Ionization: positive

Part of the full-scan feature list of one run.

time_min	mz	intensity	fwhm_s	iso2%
15.48	572.518	5.4e1	8	-
15.48	383.272	5.3e1	13	-
15.48	544.489	3.6e1	5	-
15.48	466.427	2.9e1	8	-
15.48	670.624	2.4e1	3	-
15.48	583.597	2.3e1	8	-
15.48	528.549	2.3e1	3	-
15.49	588.545	6.2e1	6	-
15.49	582.582	5.7e1	15	-
15.49	563.532	5.6e1	17	-
15.49	586.534	5.2e1	2	-
15.49	676.662	4.6e1	9	-
15.49	674.646	3.9e1	7	-
15.49	165.992	3.7e1	8	-
15.49	513.524	2.1e1	3	-
15.49	464.420	2.0e1	6	-
15.50	574.521	6.8e1	11	-
15.50	496.477	6.5e1	15	-
15.50	646.611	5.5e1	6	-
15.50	539.529	4.5e1	22	-
15.50	651.656	3.4e1	7	-
15.50	587.528	2.6e1	7	-
15.50	714.681	2.4e1	5	-
15.50	454.444	2.2e1	7	-
15.50	713.647	1.4e1	4	-
15.51	630.587	5.3e1	11	-
15.51	660.625	5.0e1	7	-
15.51	591.561	4.1e1	7	-
15.51	525.515	3.9e1	6	-
15.51	642.594	3.8e1	9	-
15.51	686.632	2.9e1	3	-
15.51	573.521	2.3e1	6	-
15.52	596.594	6.6e1	18	-
15.52	144.981	6.5e1	8	-
15.52	427.301	2.9e1	4	-
15.52	675.643	2.4e1	5	-
15.52	495.461	2.2e1	4	-
15.53	600.545	5.3e1	10	-
15.53	605.578	4.4e1	8	-
15.53	729.406	2.1e1	4	-
15.53	508.484	6.5e1	4	-
15.53	565.543	4.9e1	10	-
15.53	586.524	4.6e1	4	-
15.53	658.614	4.1e1	3	-
15.53	672.624	3.9e1	10	-
15.53	575.520	3.4e1	5	-
15.53	334.308	2.7e1	4	-
15.54	648.642	5.9e1	5	-
15.54	223.990	4.2e1	7	-
15.54	589.543	4.1e1	5	-
15.54	528.534	3.3e1	4	-
15.54	427.294	2.4e1	9	-
15.54	110.015	1.6e1	5	-
15.55	158.965	3.1e1	7	-
15.55	138.976	3.1e1	8	-
15.55	629.577	2.7e1	5	-
15.55	687.656	2.1e1	8	-
15.55	103.959	1.8e1	4	-
15.56	520.482	6.4e1	8	-
15.56	635.632	5.1e1	5	-
15.56	504.442	2.5e1	5	-
15.56	495.478	2.3e1	3	-
15.56	313.912	1.2e1	4	-
15.57	607.596	5.2e1	8	-
15.57	674.657	4.2e1	3	-
15.57	523.501	3.9e1	5	-
15.57	617.570	3.9e1	3	-
15.57	615.557	2.9e1	6	-
15.57	712.672	2.0e1	4	-
15.57	114.012	1.8e1	8	-
15.58	634.616	7.0e1	10	-
15.58	561.518	3.8e1	5	-
15.58	649.637	3.3e1	8	-
15.58	146.983	3.0e1	5	-
15.58	740.702	1.9e1	6	-
15.58	450.386	1.5e1	3	-
15.58	105.954	1.3e1	4	-
15.59	546.498	5.4e1	8	-
15.59	644.598	4.7e1	3	-
15.59	518.470	3.8e1	18	-
15.59	497.481	2.5e1	3	-
15.59	631.590	2.4e1	4	-
15.59	720.726	1.8e1	3	-
15.59	534.502	7.2e1	9	-
15.59	692.683	3.7e1	10	-
15.59	726.671	1.8e1	6	-
15.60	522.499	7.8e1	14	-
15.60	582.592	6.1e1	3	-
15.60	532.481	5.6e1	19	-
15.60	498.498	4.7e1	9	-
15.60	716.692	2.5e1	5	-
15.60	645.616	2.3e1	4	-
15.60	619.440	1.9e1	5	-
15.60	101.959	1.3e1	4	-
15.61	141.984	6.7e1	6	-
15.61	648.627	6.4e1	6	-
15.61	482.470	4.2e1	5	-
15.61	589.551	4.0e1	4	-
15.61	547.489	2.6e1	4	-
15.61	165.993	2.5e1	5	-
15.61	801.498	1.3e1	5	-
15.62	622.620	7.3e1	7	-
15.62	646.616	5.5e1	2	-
15.62	614.564	4.8e1	5	-
15.62	618.417	4.6e1	6	-
15.62	633.408	4.1e1	5	-
15.62	619.584	3.7e1	9	-
15.62	535.490	3.4e1	4	-
15.62	528.538	3.3e1	3	-
15.62	527.527	2.8e1	5	-
15.62	597.607	2.7e1	4	-
15.62	102.092	1.4e1	7	-
15.62	457.305	1.3e1	3	-
15.63	574.528	6.5e1	10	-
15.63	140.996	6.4e1	3	-
15.63	800.527	5.8e1	3	-
15.63	688.660	4.8e1	3	-
15.63	556.556	4.3e1	5	-
15.63	694.701	2.6e1	5	-
15.63	385.359	2.2e1	3	-
15.63	486.484	2.0e1	3	-
15.64	526.530	7.4e1	9	-
15.64	686.641	4.3e1	6	-
15.64	640.581	3.3e1	12	-
15.64	570.588	2.3e1	3	-
15.64	478.429	2.1e1	6	-
15.64	481.447	1.7e1	2	-
15.64	795.546	1.6e1	3	-
15.64	650.652	5.9e1	5	63
15.64	581.574	4.6e1	17	-
15.64	561.508	3.6e1	6	-
15.64	492.453	3.3e1	8	-
15.64	748.759	1.8e1	6	-
15.64	110.019	1.6e1	7	-
15.64	284.906	1.5e1	5	-
15.64	719.694	1.2e1	4	-
15.65	549.519	4.9e1	4	-
15.65	243.883	3.3e1	4	-
15.65	710.658	2.2e1	4	-
15.65	744.732	1.5e1	6	-
15.66	610.612	6.6e1	4	-
15.66	512.512	6.4e1	27	-
15.66	555.564	4.8e1	9	-
15.66	509.476	3.6e1	4	-
15.66	223.990	3.5e1	6	-
15.66	468.450	3.1e1	5	-
15.67	636.627	7.0e1	18	-
15.67	565.553	6.4e1	10	-
15.67	591.562	5.7e1	5	-
15.67	520.477	5.7e1	3	-
15.67	496.474	5.7e1	5	-
15.67	644.611	5.6e1	4	-
15.67	593.581	5.2e1	10	-
15.67	569.575	3.6e1	11	-
15.67	631.585	2.7e1	5	-
15.67	711.457	1.4e1	3	-
15.67	101.964	1.4e1	4	-
15.68	602.556	7.2e1	21	-
15.68	508.484	6.4e1	8	-
15.68	565.545	6.1e1	5	-
15.68	496.486	5.3e1	7	-
15.68	539.525	4.6e1	8	-
15.68	143.067	3.3e1	9	-
15.68	654.602	2.9e1	5	-
15.68	669.595	1.5e1	2	-
15.69	661.641	3.4e1	8	-
15.69	521.489	3.4e1	13	-
15.69	657.617	2.1e1	4	-
15.69	717.692	1.7e1	4	-
15.69	498.496	6.2e1	6	-
15.69	573.394	3.9e1	5	-
15.69	535.498	3.6e1	3	-
15.69	186.978	3.6e1	6	-
15.69	647.618	3.2e1	9	-
15.69	470.464	3.0e1	6	-
15.69	545.341	2.0e1	4	-
15.70	482.464	6.0e1	6	-
15.70	600.545	5.6e1	9	-
15.70	549.503	4.2e1	3	-
15.70	643.593	2.4e1	3	-
15.70	472.477	2.1e1	8	-
15.71	560.514	6.4e1	7	-
15.71	718.690	2.7e1	6	-
15.71	243.889	2.5e1	4	-
15.71	486.482	2.3e1	3	-
15.71	478.431	1.8e1	4	-
15.71	641.567	1.7e1	3	-
15.72	615.552	2.8e1	5	-
15.72	513.514	2.3e1	6	-
15.72	516.437	1.6e1	5	-
15.73	510.495	7.8e1	19	-
15.73	575.541	3.3e1	5	-
15.73	480.440	3.2e1	7	-
15.73	529.356	3.0e1	6	-
15.73	625.636	2.9e1	4	-
15.73	499.490	2.3e1	6	-
15.73	165.986	2.0e1	4	-
15.73	742.700	1.9e1	9	-
15.74	588.541	7.7e1	8	-
15.74	144.984	6.8e1	6	-
